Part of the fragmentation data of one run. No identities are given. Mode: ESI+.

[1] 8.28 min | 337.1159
337.112 <1000>
335.312 <177>
335.232 <134>
335.174 <141>
322.336 <173>
321.314 <42>
319.293 <120>
319.200 <177>
316.814 <180>
295.766 <74>
277.262 <191>
277.116 <180>
253.235 <88>
250.264 <127>
241.228 <120>
239.207 <113>
235.138 <120>
219.089 <124>
212.979 <180>
199.172 <163>
196.179 <60>
153.130 <148>
141.030 <230>
137.136 <244>
121.109 <219>
99.056 <177>
97.109 <205>

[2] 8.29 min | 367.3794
367.378 <1000>
365.361 <205>
365.282 <445>
365.149 <266>
349.241 <240>
337.303 <236>
323.316 <179>
321.314 <131>
313.159 <205>
303.149 <227>
283.133 <218>
277.149 <179>
268.255 <227>
255.245 <275>
254.107 <170>
253.267 <223>
252.887 <197>
240.136 <162>
233.160 <245>
223.092 <135>
198.060 <166>
180.178 <275>
171.140 <231>
123.128 <245>
111.119 <249>
95.090 <227>
87.060 <258>
85.105 <292>

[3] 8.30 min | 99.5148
99.516 <1000>
97.013 <500>
93.019 <443>
90.513 <349>

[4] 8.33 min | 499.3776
499.378 <1000>
483.356 <130>
480.484 <94>
479.265 <67>
457.289 <94>
443.136 <173>
441.293 <85>
433.364 <200>
432.706 <79>
430.315 <124>
428.177 <91>
388.329 <146>
384.215 <197>
372.014 <76>
354.171 <124>
338.371 <194>
331.316 <103>
320.873 <127>
296.204 <182>
254.110 <176>
250.808 <167>
226.969 <136>
219.178 <167>
216.929 <79>
162.100 <170>
155.023 <112>
151.048 <100>
114.092 <109>

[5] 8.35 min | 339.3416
339.346 <1000>
337.116 <208>
322.319 <208>
303.312 <251>
299.178 <307>
295.328 <264>
293.697 <312>
273.155 <294>
268.145 <216>
258.262 <221>
251.251 <294>
247.253 <212>
242.899 <238>
225.202 <208>
224.022 <199>
209.203 <229>
186.157 <277>
183.219 <242>
165.169 <208>
143.120 <208>
139.118 <355>
121.105 <208>
111.121 <225>
99.120 <238>
97.101 <229>
95.092 <290>
81.069 <216>
78.995 <195>

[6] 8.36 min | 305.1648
305.166 <1000>
303.180 <105>
287.033 <173>
262.123 <112>
255.998 <17>
245.135 <193>
244.137 <153>
238.921 <78>
221.015 <139>
219.183 <129>
217.107 <132>
216.908 <92>
207.132 <159>
203.038 <149>
174.010 <122>
85.068 <119>

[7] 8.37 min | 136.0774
136.075 <1000>
118.964 <152>
118.083 <74>
117.962 <237>
108.084 <152>

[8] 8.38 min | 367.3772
365.412 <726>
365.363 <1000>
365.147 <438>
350.312 <466>
329.256 <616>
324.375 <507>
324.335 <479>
324.178 <548>
323.298 <561>
321.320 <657>
298.971 <767>
294.239 <493>
286.134 <699>
285.287 <534>
283.179 <452>
268.255 <548>
248.057 <931>
247.012 <603>
227.163 <671>
225.074 <712>
223.231 <589>
219.189 <589>
200.189 <548>
182.193 <630>
157.143 <616>
142.165 <507>
128.149 <685>
124.094 <890>

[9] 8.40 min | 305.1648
305.162 <1000>
303.215 <130>
303.144 <251>
303.106 <118>
286.288 <128>
285.290 <175>
285.139 <105>
280.192 <88>
264.160 <105>
247.255 <73>
237.833 <40>
236.829 <88>
234.902 <50>
229.223 <120>
226.100 <115>
223.058 <70>
221.106 <155>
193.088 <135>
177.214 <115>
123.121 <145>
113.058 <130>
109.033 <150>
75.058 <138>

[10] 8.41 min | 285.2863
285.287 <1000>
283.236 <55>
261.904 <56>
243.152 <52>
233.907 <68>
229.227 <55>
211.192 <53>
203.083 <52>
202.873 <53>
201.200 <53>
200.220 <57>
187.170 <54>
184.192 <85>
181.164 <63>
177.172 <61>
160.146 <54>
140.118 <58>
135.103 <64>
131.110 <69>
123.120 <56>
109.104 <62>
107.092 <91>
103.078 <119>
99.082 <53>
97.102 <85>
95.090 <124>
85.097 <52>
83.087 <71>

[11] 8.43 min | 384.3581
382.400 <277>
382.310 <205>
382.178 <151>
365.324 <156>
354.318 <173>
340.371 <153>
339.357 <304>
338.401 <164>
338.348 <1000>
338.088 <142>
329.252 <115>
325.346 <118>
322.330 <115>
303.310 <115>
295.195 <112>
274.185 <131>
239.170 <178>
236.242 <121>
224.087 <162>
207.017 <126>
205.199 <162>
188.082 <126>
183.023 <115>
171.142 <151>
163.154 <131>
137.135 <118>
121.105 <148>
97.105 <126>

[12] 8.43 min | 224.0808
224.083 <1000>
207.163 <359>
200.972 <138>
185.119 <303>
184.986 <310>
170.054 <303>
166.095 <297>
161.970 <386>
153.053 <145>
152.045 <276>
124.052 <76>
117.981 <290>
97.079 <241>
83.023 <331>
80.952 <552>

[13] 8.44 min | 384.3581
382.412 <354>
382.320 <160>
339.357 <316>
338.411 <202>
338.352 <1000>
324.172 <179>
321.343 <182>
321.326 <156>
321.322 <160>
304.328 <182>
303.306 <175>
269.217 <171>
251.240 <175>
214.083 <163>
209.215 <171>
207.906 <156>
205.060 <224>
175.041 <167>
170.161 <163>
143.123 <217>
135.120 <411>
130.999 <179>
128.113 <163>
111.120 <205>
109.103 <213>
103.084 <186>
97.099 <224>
86.104 <259>

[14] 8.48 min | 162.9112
162.910 <686>
129.973 <764>
126.982 <784>
119.097 <1000>
105.039 <784>

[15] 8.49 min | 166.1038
166.104 <1000>
149.073 <62>
147.097 <93>
125.094 <58>
125.078 <60>
124.092 <903>
108.069 <85>
107.065 <68>
87.923 <67>

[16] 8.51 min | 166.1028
166.104 <1000>
160.003 <51>
135.097 <118>
125.113 <87>
125.096 <72>
125.078 <84>
124.128 <28>
124.090 <781>
120.081 <85>
114.899 <94>
107.067 <94>

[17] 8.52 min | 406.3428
406.344 <1000>
404.248 <137>
380.871 <257>
362.410 <100>
362.345 <97>
361.367 <117>
361.345 <130>
360.406 <140>
360.335 <290>
346.095 <90>
336.315 <147>
319.290 <180>
301.080 <183>
300.004 <87>
295.018 <250>
291.162 <130>
272.148 <110>
270.985 <300>
252.240 <113>
221.184 <107>
211.158 <127>
208.893 <217>
190.084 <123>
180.144 <207>
157.139 <150>
140.153 <163>
126.092 <127>
89.062 <117>

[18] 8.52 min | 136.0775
136.079 <1000>
117.962 <363>
109.079 <637>

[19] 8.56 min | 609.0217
603.429 <225>
565.492 <203>
487.339 <302>
446.440 <215>
429.299 <402>
427.429 <287>
373.266 <242>
371.254 <294>
370.394 <306>
369.387 <962>
312.273 <242>
311.341 <603>
253.298 <897>
233.188 <373>
175.139 <648>
155.184 <294>
141.169 <215>
133.095 <223>
127.153 <459>
125.138 <383>
117.095 <1000>
113.134 <302>
111.121 <223>
108.087 <294>
101.099 <201>
99.120 <282>
85.105 <476>
81.035 <273>

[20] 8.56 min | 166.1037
166.104 <1000>
156.147 <155>
149.074 <91>
139.125 <78>
125.105 <106>
125.074 <174>
124.927 <42>
124.091 <828>
92.088 <123>
83.061 <102>

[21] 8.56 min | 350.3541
350.354 <1000>
348.282 <99>
348.227 <108>
335.293 <75>
321.333 <114>
315.173 <61>
305.274 <72>
295.184 <108>
292.155 <84>
285.216 <84>
253.180 <114>
245.859 <81>
224.206 <73>
224.080 <77>
211.188 <68>
205.201 <99>
196.177 <66>
171.183 <97>
158.972 <66>
154.166 <73>
111.087 <95>
110.108 <73>
107.091 <83>
99.105 <88>
97.067 <79>
95.090 <128>
93.077 <116>
80.950 <97>

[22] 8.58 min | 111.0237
109.022 <797>
106.960 <72>
100.011 <551>
98.011 <493>
97.956 <667>
92.048 <1000>
91.028 <72>
89.002 <855>

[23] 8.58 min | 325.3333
325.334 <1000>
323.776 <258>
323.358 <374>
319.068 <264>
299.046 <342>
285.290 <503>
282.324 <264>
282.239 <290>
279.919 <303>
267.213 <310>
261.904 <297>
258.990 <264>
257.900 <316>
243.927 <245>
243.901 <368>
239.175 <252>
234.911 <335>
222.120 <316>
214.125 <381>
212.102 <303>
208.986 <432>
158.969 <381>
127.150 <361>
125.139 <290>
113.078 <426>
97.104 <342>
95.085 <329>
85.105 <252>

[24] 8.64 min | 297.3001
297.299 <1000>
257.261 <226>
257.219 <522>
253.230 <452>
252.879 <304>
210.226 <235>
199.948 <43>
184.898 <383>
172.099 <522>
154.067 <435>
132.986 <322>

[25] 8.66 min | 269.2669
269.268 <1000>
262.005 <128>
253.167 <284>
228.978 <277>
226.267 <312>
212.145 <85>
209.055 <284>
194.102 <170>
186.118 <354>
181.060 <85>
172.102 <340>
167.841 <35>
165.167 <326>
154.158 <277>
138.043 <567>
136.081 <426>
110.010 <35>
80.953 <284>

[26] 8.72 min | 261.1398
261.142 <1000>
245.155 <125>
242.139 <58>
203.201 <88>
191.029 <88>
184.907 <16>
182.073 <89>
180.989 <10>
132.971 <10>
126.097 <93>
119.049 <91>
111.087 <76>
87.907 <10>
84.870 <10>

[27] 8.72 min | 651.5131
651.511 <1000>
649.648 <82>
649.540 <249>
649.038 <237>
641.023 <80>
640.519 <153>
637.542 <99>
622.981 <86>
564.410 <87>
563.393 <82>
485.470 <83>
447.303 <83>
428.376 <92>
427.419 <135>
399.848 <89>
369.374 <94>
341.790 <83>
313.265 <86>
312.327 <102>
312.278 <90>
253.291 <89>
234.192 <80>
216.953 <86>
155.184 <84>
101.098 <87>
98.111 <100>
85.103 <89>
83.089 <93>

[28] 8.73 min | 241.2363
241.239 <1000>
226.106 <509>
209.067 <491>
203.155 <473>
202.906 <318>
199.224 <373>
198.126 <409>
182.205 <536>
172.019 <382>
142.164 <354>
138.093 <418>
137.136 <382>
129.106 <373>
99.116 <391>

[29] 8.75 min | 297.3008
297.304 <1000>
295.289 <343>
287.757 <357>
283.195 <294>
279.055 <266>
262.892 <308>
260.329 <35>
258.261 <168>
257.255 <280>
255.295 <161>
253.876 <280>
252.884 <259>
252.096 <364>
240.203 <385>
239.246 <224>
225.213 <35>
224.048 <301>
200.081 <280>
195.804 <140>
184.895 <518>
166.133 <245>
163.916 <273>
162.055 <294>
154.064 <476>
137.137 <441>
111.118 <280>

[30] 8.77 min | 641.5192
621.461 <716>
612.002 <441>
583.485 <527>
579.865 <409>
481.271 <449>
399.856 <496>
390.355 <449>
387.845 <394>
379.384 <433>
370.805 <433>
369.381 <646>
346.322 <551>
342.304 <449>
337.115 <527>
335.052 <409>
312.345 <953>
312.276 <449>
311.339 <1000>
292.243 <417>
269.316 <417>
206.113 <449>
177.123 <488>
169.198 <583>
141.169 <480>
133.087 <512>
111.122 <457>
89.062 <433>
85.104 <504>

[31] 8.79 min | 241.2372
241.236 <1000>
238.797 <160>
201.151 <191>
200.121 <139>
182.901 <125>
129.111 <111>
113.919 <17>
85.100 <156>

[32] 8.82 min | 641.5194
621.444 <424>
604.444 <384>
593.486 <371>
429.292 <351>
399.350 <523>
386.111 <364>
369.388 <510>
346.804 <358>
341.309 <510>
314.204 <391>
313.282 <404>
312.346 <503>
311.344 <1000>
307.303 <377>
284.234 <384>
256.208 <450>
233.184 <377>
226.956 <377>
215.154 <358>
169.204 <662>
167.180 <358>
117.098 <417>
115.081 <470>
113.135 <358>
100.127 <397>
97.104 <609>
85.103 <397>
81.032 <371>

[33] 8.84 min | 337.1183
337.119 <1000>
335.177 <185>
319.296 <161>
303.316 <147>
294.324 <234>
293.298 <122>
281.162 <136>
280.103 <161>
262.277 <168>
250.156 <154>
239.988 <161>
238.859 <182>
234.114 <206>
227.217 <129>
226.136 <161>
206.197 <150>
196.083 <210>
184.894 <175>
181.040 <192>
176.067 <126>
155.135 <150>
151.150 <157>
127.108 <136>
125.139 <175>
111.123 <227>
109.106 <199>
99.117 <196>
97.105 <210>

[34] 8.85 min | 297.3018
297.301 <1000>
295.294 <215>
285.825 <26>
280.000 <26>
279.162 <120>
267.246 <157>
263.251 <230>
261.017 <194>
256.278 <241>
254.299 <424>
252.893 <309>
248.141 <126>
219.150 <283>
212.094 <236>
211.142 <204>
206.903 <131>
197.142 <178>
185.170 <262>
184.893 <314>
165.138 <330>
160.040 <225>
151.940 <26>
132.994 <330>
97.104 <257>
80.955 <230>

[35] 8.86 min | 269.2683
269.270 <1000>
253.836 <67>
252.081 <154>
251.122 <112>
240.105 <179>
222.061 <238>
210.138 <137>
200.872 <171>
195.082 <242>
194.083 <250>
176.869 <21>
154.062 <162>
142.074 <125>
140.008 <192>
139.113 <175>
135.012 <262>
128.914 <262>
100.121 <167>
99.872 <21>
98.988 <150>
97.106 <229>

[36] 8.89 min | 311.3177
311.316 <1000>
309.331 <991>
309.300 <469>
295.290 <89>
295.232 <212>
290.902 <310>
268.280 <522>
255.266 <310>
254.111 <487>
252.880 <460>
242.935 <389>
242.853 <389>
214.093 <44>
204.143 <620>
193.992 <398>
184.899 <442>
181.881 <425>
177.054 <434>
171.147 <186>
166.061 <389>
160.102 <389>
142.115 <416>
126.128 <150>
125.136 <531>
93.077 <416>
90.981 <416>

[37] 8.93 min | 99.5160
88.006 <1000>

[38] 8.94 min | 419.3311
417.331 <223>
385.360 <183>
378.418 <428>
377.382 <245>
375.380 <196>
375.318 <290>
357.237 <196>
346.800 <179>
308.339 <165>
296.107 <174>
282.995 <263>
275.174 <210>
264.238 <232>
248.100 <170>
226.962 <237>
216.929 <388>
209.168 <312>
184.896 <192>
171.147 <192>
167.041 <228>
163.158 <205>
153.123 <241>
149.032 <1000>
128.153 <254>
127.153 <692>
124.023 <174>
90.983 <228>
85.105 <192>

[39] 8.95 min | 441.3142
441.316 <1000>
439.457 <67>
439.403 <57>
421.096 <84>
412.398 <64>
404.358 <63>
396.354 <67>
390.714 <70>
390.223 <93>
374.990 <64>
352.675 <59>
350.348 <60>
333.352 <73>
326.196 <67>
305.173 <61>
284.730 <56>
268.792 <116>
243.952 <60>
240.058 <71>
226.968 <80>
224.087 <56>
205.036 <71>
167.018 <67>
140.046 <56>
137.139 <56>
132.989 <63>
123.121 <59>
75.058 <66>

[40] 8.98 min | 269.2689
269.268 <1000>
251.970 <27>
251.162 <107>
230.957 <130>
228.188 <68>
225.126 <47>
211.165 <38>
195.090 <89>
186.121 <228>
186.060 <89>
180.072 <177>
172.097 <118>
135.128 <74>

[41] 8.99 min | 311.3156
295.282 <513>
277.188 <608>
267.284 <297>
266.054 <311>
253.158 <473>
247.158 <554>
245.174 <703>
239.224 <541>
239.162 <230>
222.064 <500>
209.121 <500>
197.092 <406>
190.107 <608>
185.898 <676>
184.897 <635>
158.974 <824>
154.032 <595>
145.076 <500>
130.100 <865>
112.972 <500>
97.104 <595>
83.089 <1000>

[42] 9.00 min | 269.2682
269.270 <1000>
227.268 <111>
226.260 <125>
226.154 <148>
214.137 <128>
203.116 <159>
203.073 <100>
195.121 <114>
186.121 <123>
172.103 <53>
138.910 <92>
135.005 <125>
123.094 <134>
118.926 <142>
111.099 <97>

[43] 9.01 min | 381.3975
381.393 <892>
379.378 <508>
379.342 <323>
379.206 <508>
353.052 <315>
350.285 <377>
347.337 <308>
338.355 <1000>
337.868 <308>
337.364 <385>
325.869 <331>
318.972 <308>
303.172 <346>
277.294 <392>
255.946 <338>
240.225 <323>
236.248 <408>
232.122 <431>
221.239 <346>
207.223 <369>
207.059 <392>
184.891 <338>
177.054 <346>
171.157 <446>
158.972 <431>
155.061 <300>
121.106 <608>
90.979 <308>

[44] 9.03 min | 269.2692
269.266 <1000>
262.100 <47>
244.207 <252>
239.234 <122>
212.102 <448>
211.116 <374>
209.102 <486>
203.091 <374>
197.173 <486>
196.177 <477>
190.014 <215>
184.891 <290>
172.098 <533>
155.056 <495>
143.093 <458>
135.005 <215>
111.122 <467>
105.983 <47>

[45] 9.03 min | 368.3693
368.368 <1000>
366.384 <929>
366.176 <460>
366.150 <584>
362.185 <487>
356.385 <549>
350.356 <363>
323.366 <381>
322.240 <478>
314.803 <425>
295.297 <354>
284.301 <655>
281.238 <434>
254.148 <381>
242.118 <363>
237.196 <549>
212.244 <451>
200.974 <469>
188.900 <398>
184.897 <398>
177.097 <451>
167.111 <451>
158.965 <434>
147.121 <442>
145.074 <566>
143.126 <496>
123.121 <354>
109.101 <381>

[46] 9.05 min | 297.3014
297.301 <1000>
295.293 <364>
288.790 <235>
269.167 <235>
265.756 <175>
256.930 <129>
252.888 <207>
251.172 <207>
239.154 <175>
239.092 <194>
232.962 <267>
230.100 <226>
224.158 <230>
224.081 <69>
185.080 <180>
184.899 <171>
170.142 <272>
170.069 <129>
147.126 <166>
123.119 <198>
117.094 <226>
97.106 <295>
94.068 <207>
87.048 <290>
85.105 <157>

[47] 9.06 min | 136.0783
136.077 <1000>
117.122 <147>
109.078 <293>
99.124 <46>

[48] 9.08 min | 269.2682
269.271 <1000>
256.143 <365>
251.128 <318>
242.142 <388>
226.261 <447>
211.133 <365>
200.090 <424>
197.092 <259>
193.062 <682>
186.120 <471>
158.974 <565>
152.109 <518>
142.065 <565>
135.010 <612>
107.081 <882>

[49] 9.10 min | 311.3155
311.315 <1000>
309.138 <142>
294.272 <176>
281.267 <172>
281.217 <155>
271.180 <172>
269.111 <159>
265.931 <150>
254.168 <232>
254.114 <210>
244.947 <146>
244.853 <150>
244.123 <155>
242.851 <155>
228.149 <219>
219.026 <167>
205.115 <180>
204.151 <296>
194.097 <215>
184.161 <103>
171.102 <189>
158.972 <275>
142.902 <223>
107.969 <279>
106.956 <210>
94.077 <240>
90.983 <189>
88.914 <202>

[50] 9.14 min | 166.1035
166.104 <1000>
149.098 <36>
148.107 <54>
137.081 <52>
126.135 <49>
126.045 <34>
125.093 <204>
125.076 <53>
124.091 <675>
123.098 <49>
123.079 <52>
111.091 <59>
107.067 <89>
82.026 <63>

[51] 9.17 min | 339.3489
339.351 <1000>
337.333 <164>
337.236 <145>
337.160 <126>
337.132 <234>
301.154 <220>
296.357 <257>
282.827 <93>
277.807 <206>
272.232 <262>
270.993 <257>
267.242 <182>
252.880 <168>
244.826 <164>
239.212 <201>
239.166 <192>
219.217 <122>
209.170 <196>
199.927 <173>
197.223 <173>
181.064 <135>
173.032 <215>
171.147 <178>
149.139 <206>
135.009 <542>
131.075 <178>
111.122 <187>
97.108 <196>

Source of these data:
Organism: Pan troglodytes
Instrument: maXis
Preparation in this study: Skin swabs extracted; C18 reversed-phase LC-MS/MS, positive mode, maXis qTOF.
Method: C18 reversed-phase, positive mode, maXis
Material: skin swab
Dataset: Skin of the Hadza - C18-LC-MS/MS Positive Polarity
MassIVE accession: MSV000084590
